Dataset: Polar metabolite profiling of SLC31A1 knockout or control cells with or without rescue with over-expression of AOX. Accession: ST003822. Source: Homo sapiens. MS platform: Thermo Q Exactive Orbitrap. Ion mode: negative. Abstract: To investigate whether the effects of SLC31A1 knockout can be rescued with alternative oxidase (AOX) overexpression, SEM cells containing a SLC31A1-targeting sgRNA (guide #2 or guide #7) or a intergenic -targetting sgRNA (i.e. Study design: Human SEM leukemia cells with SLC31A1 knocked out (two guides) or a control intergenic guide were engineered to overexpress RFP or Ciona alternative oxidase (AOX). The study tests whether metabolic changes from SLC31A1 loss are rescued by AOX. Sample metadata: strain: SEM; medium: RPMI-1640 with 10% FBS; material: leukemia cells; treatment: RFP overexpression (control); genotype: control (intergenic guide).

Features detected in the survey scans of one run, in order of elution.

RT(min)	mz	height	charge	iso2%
18.24	946.672	2.9e5	-	-
18.24	162.968	2.3e5	-	-
18.24	668.766	2.0e5	-	-
18.24	648.770	1.8e5	1	-
18.24	575.789	1.1e5	1	-
18.24	498.845	9.1e4	-	-
18.26	681.757	1.7e5	-	-
18.26	293.899	7.1e4	-	-
18.26	628.774	8.5e5	1	10
18.26	701.754	1.9e5	-	-
18.26	754.737	1.5e5	-	-
18.26	795.709	1.2e5	-	-
18.26	356.375	1.2e5	-	-
18.26	180.958	7.1e4	-	-
18.29	750.715	2.5e5	-	-
18.29	856.680	2.5e5	-	-
18.29	709.740	1.5e5	-	-
18.29	962.645	1.4e5	-	-
18.29	689.744	1.4e5	1	-
18.29	636.760	1.2e5	1	-
18.29	325.925	1.1e5	-	-
18.29	595.787	1.1e5	-	-
18.29	656.757	1.0e5	1	-
18.29	774.733	8.4e4	-	-
18.29	563.804	8.1e4	-	-
18.29	481.831	8.0e4	-	-
18.29	359.871	7.4e4	-	-
18.31	326.909	2.6e5	-	-
18.31	392.881	1.8e5	-	-
18.31	469.825	1.2e5	1	-
18.31	284.899	5.0e5	-	-
18.31	644.747	4.5e5	-	-
18.31	363.860	3.8e5	-	-
18.31	286.917	3.3e5	-	-
18.31	383.857	3.2e5	1	-
18.31	288.896	1.7e5	-	-
18.31	432.874	1.7e5	-	-
18.31	415.859	1.4e5	-	-
18.31	770.711	1.1e5	-	-
18.31	684.742	1.1e5	-	-
18.31	697.732	1.0e5	1	-
18.31	477.812	1.0e5	1	-
18.31	583.777	7.9e4	1	-
18.31	664.744	7.6e4	-	-
18.31	372.847	7.2e4	-	-
18.33	611.762	8.2e4	-	-
18.34	538.780	5.8e5	-	-
18.34	424.830	3.4e5	-	-
18.34	220.945	3.4e5	-	-
18.34	578.775	3.2e5	1	-
18.34	285.933	2.7e5	-	-
18.34	309.894	2.1e5	-	-
18.34	766.689	2.0e5	-	-
18.34	391.842	1.4e5	-	-
18.34	272.901	1.3e5	-	-
18.34	978.620	1.2e5	-	-
18.34	603.773	1.0e5	1	-
18.34	591.763	8.9e4	1	-
18.34	448.847	7.9e4	-	-
18.36	472.809	9.4e5	-	-
18.36	652.735	1.1e5	1	-
18.36	540.779	8.4e4	-	-
18.36	140.940	3.2e5	-	-
18.36	269.901	2.3e5	-	-
18.36	872.654	1.9e5	-	-
18.36	371.847	1.7e5	-	-
18.36	474.807	1.3e5	-	-
18.36	490.781	1.1e5	-	-
18.36	203.930	1.1e5	-	-
18.36	219.961	1.1e5	-	-
18.36	112.988	1.1e5	-	-
18.36	705.718	8.5e4	-	-
18.36	183.935	7.6e4	-	-
18.38	619.749	8.1e4	1	-
18.38	556.754	7.4e4	-	-
18.39	127.004	2.8e5	-	-
18.39	594.748	2.1e5	-	-
18.39	327.855	1.1e5	-	-
18.39	206.929	1.0e5	-	-
18.39	325.868	9.3e4	-	-
18.39	599.750	8.3e4	1	-
18.39	700.715	7.4e4	-	-
18.39	425.829	7.1e4	-	-
18.41	302.891	1.5e5	-	-
18.41	300.873	8.6e4	-	-
18.41	161.958	3.8e5	-	-
18.41	888.627	1.4e5	-	-
18.41	301.907	9.8e4	-	-
18.41	994.592	8.3e4	-	-
18.41	485.798	7.2e4	1	-
18.43	660.721	2.5e5	1	19
18.43	440.804	1.3e5	-	-
18.44	139.976	1.4e6	-	-
18.44	342.826	9.3e5	1	21
18.44	382.819	8.4e5	1	22
18.44	276.854	8.1e5	-	-
18.44	448.790	7.1e5	-	-
18.44	222.886	7.1e5	-	-
18.44	194.908	5.1e5	-	-
18.44	488.783	4.4e5	-	-
18.44	554.756	4.0e5	1	-
18.44	328.850	3.6e5	-	-
18.44	464.764	2.9e5	1	-
18.44	368.843	2.6e5	-	-
18.44	450.788	2.2e5	-	-
18.44	180.952	1.7e5	-	-
18.44	200.942	1.6e5	-	-
18.44	782.663	1.3e5	-	-
18.44	379.834	1.1e5	-	-
18.44	285.875	1.1e5	-	-
18.44	904.601	1.0e5	-	-
18.46	570.730	2.3e5	-	-
18.46	238.860	1.6e5	-	-
18.46	97.984	1.3e5	-	-
18.46	141.974	1.0e5	-	-
18.46	493.785	1.0e5	1	-
18.46	798.636	1.0e5	-	-
18.46	200.904	8.9e4	-	-
18.46	607.737	8.4e4	-	-
18.46	586.704	7.7e4	-	-
18.48	676.697	1.6e5	1	-
18.48	610.724	9.1e4	-	-
18.49	160.950	1.1e6	-	-
18.49	236.861	6.7e5	-	-
18.49	154.916	3.6e5	-	-
18.49	398.793	2.2e5	-	-
18.49	184.930	1.9e5	-	-
18.49	119.002	1.9e5	-	-
18.49	278.852	1.7e5	-	-
18.49	304.870	1.3e5	-	-
18.49	221.891	1.1e5	-	-
18.49	466.762	8.9e4	-	-
18.49	532.772	7.7e4	-	-
18.49	668.708	7.1e4	-	-
18.51	72.970	1.2e6	-	-
18.51	118.958	2.9e5	-	-
18.51	504.756	2.0e5	1	30
18.51	292.828	8.5e4	-	-
18.53	358.800	1.8e5	-	-
18.53	692.671	7.8e4	-	-
18.54	198.906	5.3e5	-	-
18.54	74.968	1.1e5	-	-
18.67	112.988	9.9e4	-	-
18.67	705.718	8.3e4	-	-
18.74	91.022	5.3e5	-	-
18.79	697.731	8.4e4	-	-
18.82	750.715	1.4e5	1	-
18.82	112.988	9.3e4	-	-
18.87	383.857	9.5e4	1	-
18.87	562.801	1.5e5	-	-
18.87	717.727	7.4e4	-	-
18.90	856.681	1.3e5	-	-
18.90	689.745	9.1e4	-	-
18.90	648.770	7.4e4	-	-
18.92	636.761	8.9e4	1	-
18.94	408.856	1.9e5	-	-
18.94	628.774	1.8e5	1	-
18.94	375.870	1.4e5	1	-
18.97	347.887	1.4e5	-	-
18.98	440.861	2.4e5	-	-
18.98	612.801	9.3e4	-	-
19.00	367.883	1.1e5	-	-
19.00	355.873	1.8e5	-	-
19.00	734.739	1.2e5	-	-
19.00	840.708	1.0e5	-	-
19.00	546.825	7.7e4	-	-
19.00	681.759	7.1e4	1	-
19.03	400.869	5.4e5	-	-
19.03	506.833	1.5e5	-	-
19.05	127.004	2.7e5	-	-
19.21	112.988	8.3e4	-	-
19.29	128.035	6.2e5	-	-
19.55	94.993	4.7e5	-	-
19.91	99.009	3.4e5	-	-
